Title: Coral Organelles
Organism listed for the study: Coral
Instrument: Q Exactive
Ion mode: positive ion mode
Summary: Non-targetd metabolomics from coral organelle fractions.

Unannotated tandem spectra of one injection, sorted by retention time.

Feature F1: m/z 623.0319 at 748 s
pk 623.0405 87.7
pk 558.0213 35.3
pk 541.0157 11.8
pk 540.0111 100.0
pk 477.9923 41.0
pk 475.9971 25.4
pk 457.9869 6.1
pk 455.9893 22.5
pk 415.9743 14.2
pk 413.9778 13.2
pk 393.9707 26.3
pk 353.9561 5.2
pk 351.9591 9.3
pk 331.9539 11.4
pk 291.9384 5.0
pk 289.9438 7.0
pk 287.9488 4.9
pk 125.9923 5.7

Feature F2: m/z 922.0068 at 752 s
pk 922.0096 100.0
pk 865.8531 2.9
pk 851.9072 2.6
pk 762.3624 2.5
pk 705.9890 4.1
pk 695.1506 2.4
pk 667.1730 2.8
pk 634.6177 2.4
pk 632.7032 2.8
pk 622.0499 3.8
pk 621.9797 2.8
pk 510.2294 2.6
pk 308.9307 2.7
pk 266.9089 10.0
pk 248.9133 2.4
pk 244.8552 3.4
pk 235.9033 2.9
pk 178.9729 2.9

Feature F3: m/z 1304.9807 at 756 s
pk 1304.9855 16.8
pk 724.9849 3.1
pk 724.9468 3.1
pk 713.9572 3.6
pk 711.9601 8.3
pk 704.9685 4.7
pk 703.9653 44.8
pk 702.9655 12.2
pk 701.9667 100.0
pk 685.9554 4.4
pk 683.9589 13.0
pk 282.8852 3.4

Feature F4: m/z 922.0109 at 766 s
pk 922.0117 100.0
pk 912.5278 3.7
pk 790.0200 5.3
pk 734.0176 2.5
pk 729.9313 2.9
pk 622.0345 10.3
pk 604.6379 3.2
pk 602.0429 2.8
pk 301.1349 5.1
pk 301.0927 2.5
pk 298.8588 2.9
pk 288.8774 3.2
pk 282.8828 6.1
pk 279.8954 2.8
pk 266.8998 3.0
pk 246.8713 2.8
pk 230.8944 3.3
pk 172.9895 2.5

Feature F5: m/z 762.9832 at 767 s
pk 740.9721 21.4
pk 739.9706 41.6
pk 722.9330 10.9
pk 721.9478 62.5
pk 695.9767 54.2
pk 693.9661 11.3
pk 678.9612 11.5
pk 677.9649 100.0
pk 675.9702 20.5
pk 647.9538 12.8
pk 622.0280 14.6
pk 603.0174 11.0
pk 602.0187 43.5
pk 598.0262 14.9
pk 540.0023 38.5
pk 539.9562 10.7
pk 457.9791 10.9
pk 455.9928 16.2

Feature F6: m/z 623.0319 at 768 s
pk 623.0314 95.3
pk 559.0210 5.4
pk 558.0156 32.0
pk 541.0070 12.5
pk 540.0050 100.0
pk 478.9908 6.1
pk 477.9879 39.5
pk 475.9926 23.5
pk 457.9824 6.6
pk 455.9865 21.8
pk 415.9720 13.6
pk 413.9759 17.6
pk 393.9686 23.0
pk 351.9588 9.4
pk 333.9495 4.8
pk 331.9536 12.1
pk 291.9388 4.7
pk 289.9416 8.0

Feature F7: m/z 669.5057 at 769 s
pk 624.0284 4.5
pk 623.0350 16.0
pk 622.0309 100.0
pk 602.0222 10.7
pk 559.0129 3.2
pk 558.0186 3.7
pk 540.0089 3.4
pk 477.9746 4.4
pk 343.9580 3.1
pk 292.9180 3.1

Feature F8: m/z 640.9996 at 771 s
pk 622.0294 23.0
pk 621.5032 13.8
pk 602.0231 100.0
pk 601.9725 13.2
pk 540.0170 20.3
pk 527.3408 17.2
pk 507.1812 13.0
pk 427.1844 13.0
pk 409.2771 12.8
pk 382.7485 13.0
pk 378.0289 13.0
pk 310.9979 20.5
pk 289.9346 15.5
pk 282.8890 12.1
pk 210.9236 13.4
pk 192.9086 11.1

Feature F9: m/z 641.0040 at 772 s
pk 622.0350 21.4
pk 618.1221 9.5
pk 617.6492 10.3
pk 605.8735 12.6
pk 602.0280 100.0
pk 582.0172 21.4
pk 572.7032 9.1
pk 561.5042 10.6
pk 541.7296 9.9
pk 540.0137 11.1
pk 537.0261 10.8
pk 531.6696 12.3
pk 504.8093 9.3
pk 492.8791 11.6
pk 488.7251 11.4
pk 338.8475 9.9
pk 324.0184 13.1
pk 238.9168 10.8

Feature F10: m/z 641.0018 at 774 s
pk 603.0234 31.3
pk 602.0148 100.0
pk 582.0149 14.8
pk 578.3018 19.6
pk 574.8080 22.9
pk 536.7136 15.1
pk 532.1384 15.9
pk 527.6708 15.9
pk 506.6964 14.8
pk 477.9759 15.4
pk 474.2932 18.4
pk 435.9645 18.4

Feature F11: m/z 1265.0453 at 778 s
pk 1119.3757 3.9
pk 1053.3571 3.3
pk 645.0290 11.0
pk 644.6232 3.6
pk 644.0156 100.0
pk 643.9032 3.8
pk 623.0262 5.3
pk 622.0242 21.9

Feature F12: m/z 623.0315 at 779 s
pk 623.0371 93.0
pk 558.0194 32.5
pk 541.0095 9.2
pk 540.0092 100.0
pk 477.9911 38.7
pk 475.9946 22.8
pk 457.9846 6.8
pk 455.9881 19.4
pk 415.9723 14.1
pk 413.9774 14.6
pk 393.9710 24.2
pk 353.9567 5.2
pk 351.9601 9.2
pk 331.9539 12.1
pk 291.9389 5.0
pk 290.9284 4.7
pk 289.9411 8.5
pk 287.9463 5.4

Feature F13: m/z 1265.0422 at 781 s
pk 986.1294 4.5
pk 950.6950 5.3
pk 818.9723 7.9
pk 751.9072 4.7
pk 705.9841 4.8
pk 645.0106 15.9
pk 644.0108 100.0
pk 623.0292 4.5
pk 622.0359 18.4
pk 621.9921 4.3

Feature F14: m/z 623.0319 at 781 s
pk 623.0325 93.4
pk 559.0198 4.7
pk 558.0171 35.1
pk 541.0078 14.4
pk 540.0056 100.0
pk 478.9828 6.0
pk 477.9886 42.6
pk 475.9937 25.0
pk 457.9833 6.6
pk 455.9864 21.4
pk 415.9713 14.2
pk 413.9767 17.1
pk 393.9691 21.9
pk 353.9538 5.3
pk 351.9592 8.6
pk 331.9532 14.9
pk 329.9564 5.2
pk 289.9425 6.9

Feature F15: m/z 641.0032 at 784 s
pk 622.0192 14.1
pk 619.9672 7.5
pk 603.0316 39.1
pk 602.0206 100.0
pk 595.1296 8.1
pk 582.0036 7.6
pk 540.0001 15.3
pk 448.7845 9.2
pk 375.9352 6.8
pk 339.0011 6.5

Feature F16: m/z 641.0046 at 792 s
pk 637.9625 8.5
pk 603.0189 25.7
pk 602.0232 100.0
pk 582.0286 8.1
pk 562.0208 3.7
pk 557.6343 4.1
pk 540.0101 4.0
pk 509.9455 4.5
pk 468.9001 3.6
pk 453.9735 4.1

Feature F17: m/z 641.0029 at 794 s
pk 638.9706 5.1
pk 622.0300 8.3
pk 617.9598 4.2
pk 603.0219 12.3
pk 602.0200 100.0
pk 582.0170 8.2
pk 561.9963 4.6
pk 555.6562 4.5
pk 540.0145 9.8
pk 373.9727 4.6
pk 322.9364 6.5
pk 310.9686 8.2
pk 305.9293 5.0
pk 269.9776 4.3

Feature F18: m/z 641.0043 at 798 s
pk 640.9957 15.0
pk 603.0253 8.3
pk 602.0193 100.0
pk 584.0023 5.8
pk 581.9713 6.7
pk 533.3958 5.6
pk 523.8083 5.5
pk 437.9741 6.2
pk 280.9723 6.6
pk 198.0242 6.3

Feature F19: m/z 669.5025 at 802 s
pk 625.0613 3.2
pk 623.0238 15.3
pk 622.6259 3.2
pk 622.0337 100.0
pk 602.0181 18.4
pk 540.1027 3.2
pk 539.9889 6.8
pk 485.9990 3.3
pk 288.9435 3.2
pk 252.8599 4.3

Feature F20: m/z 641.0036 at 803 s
pk 641.0001 11.8
pk 603.0311 13.9
pk 602.0186 100.0
pk 582.0382 8.0
pk 582.0162 6.1
pk 540.0165 12.4
pk 535.4724 7.0
pk 486.0786 8.1
pk 465.2806 6.6
pk 462.8351 6.5
pk 457.1556 6.9
pk 393.9696 5.5
pk 337.7819 5.9
pk 270.7177 5.6

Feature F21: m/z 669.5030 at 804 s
pk 649.9828 3.8
pk 640.5402 4.1
pk 624.0438 6.1
pk 623.0302 25.7
pk 622.9518 4.3
pk 622.0303 100.0
pk 621.9702 6.0
pk 607.6829 3.1
pk 602.0267 20.0
pk 601.9811 4.3
pk 558.0118 4.1
pk 540.0366 4.7
pk 539.9846 5.1
pk 519.9891 3.0

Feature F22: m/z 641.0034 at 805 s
pk 622.0087 11.3
pk 604.0213 7.0
pk 603.0231 12.5
pk 602.0230 100.0
pk 601.4191 8.0
pk 582.0029 8.3
pk 560.7164 7.3
pk 541.8818 7.5
pk 540.0174 6.7
pk 519.0033 6.9
pk 504.8666 6.7
pk 500.0148 6.3
pk 495.8864 6.3
pk 316.9956 7.1
pk 300.9920 7.0
pk 300.9038 6.3
pk 248.0058 6.5
pk 188.0116 6.9

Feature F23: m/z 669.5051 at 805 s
pk 650.9889 3.3
pk 649.0084 4.1
pk 640.9816 4.1
pk 640.0703 3.6
pk 624.0288 5.8
pk 623.0254 13.3
pk 622.8654 3.4
pk 622.0268 100.0
pk 621.9377 5.9
pk 603.0121 4.9
pk 602.0188 12.0
pk 601.9722 3.6
pk 582.0127 3.1
pk 540.3820 3.3
pk 540.0113 5.1
pk 294.9433 3.2

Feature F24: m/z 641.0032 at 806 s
pk 641.0057 17.7
pk 623.0109 11.6
pk 622.0532 10.1
pk 603.0298 17.2
pk 602.0239 100.0
pk 601.9566 7.8
pk 597.9799 6.3
pk 596.9572 6.3
pk 584.0175 6.5
pk 582.0167 12.7
pk 562.0168 6.9
pk 558.0129 7.3
pk 541.0025 8.7
pk 520.0004 9.8
pk 341.1965 6.0
pk 314.1145 6.3
pk 290.0144 6.1
pk 286.9217 5.9

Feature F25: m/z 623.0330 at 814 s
pk 623.0309 96.1
pk 558.0161 36.5
pk 541.0089 12.9
pk 540.0056 100.0
pk 478.9828 4.9
pk 477.9893 40.9
pk 475.9937 27.5
pk 457.9807 7.1
pk 455.9879 19.4
pk 415.9720 14.1
pk 413.9763 15.4
pk 395.9682 5.3
pk 393.9701 24.3
pk 351.9602 8.3
pk 333.9478 4.7
pk 331.9519 11.0
pk 289.9421 8.1
pk 287.9484 5.3

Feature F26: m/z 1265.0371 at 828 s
pk 943.9697 5.1
pk 845.6910 6.4
pk 645.0162 21.4
pk 644.0143 100.0
pk 643.9581 17.7
pk 623.0376 11.5
pk 622.0192 7.6
pk 301.1865 5.5

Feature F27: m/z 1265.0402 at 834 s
pk 991.3854 3.5
pk 781.8612 4.6
pk 646.0107 5.5
pk 645.0135 12.2
pk 644.0074 100.0
pk 643.9429 10.1
pk 643.7805 4.4
pk 622.0292 8.2

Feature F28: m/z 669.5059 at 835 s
pk 657.9787 5.0
pk 642.9994 4.2
pk 640.9936 4.2
pk 623.0295 34.5
pk 622.9642 4.6
pk 622.0236 100.0
pk 602.0228 9.7
pk 582.0034 5.3
pk 572.6996 4.2
pk 561.9998 6.4
pk 540.9726 4.9
pk 540.0024 12.5
pk 538.0268 7.6
pk 500.0058 4.4
pk 477.9831 8.2
pk 352.9158 4.8
pk 317.0010 4.4
pk 226.9663 4.4

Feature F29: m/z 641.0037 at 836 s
pk 641.0129 8.7
pk 637.9732 8.5
pk 622.0295 5.5
pk 604.0154 4.0
pk 603.0285 16.6
pk 602.0273 100.0
pk 601.9471 5.8
pk 593.1113 4.2
pk 582.0233 10.9
pk 541.9977 6.4
pk 540.0059 7.9
pk 518.0191 10.6
pk 450.7946 4.2
pk 391.8236 4.0
pk 371.0031 5.2

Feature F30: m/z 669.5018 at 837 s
pk 640.9997 4.8
pk 624.0150 4.5
pk 623.0471 19.2
pk 623.0104 8.5
pk 622.0304 100.0
pk 621.9549 9.1
pk 609.4119 4.4
pk 602.0240 15.8
pk 540.9941 8.3
pk 539.9968 13.0
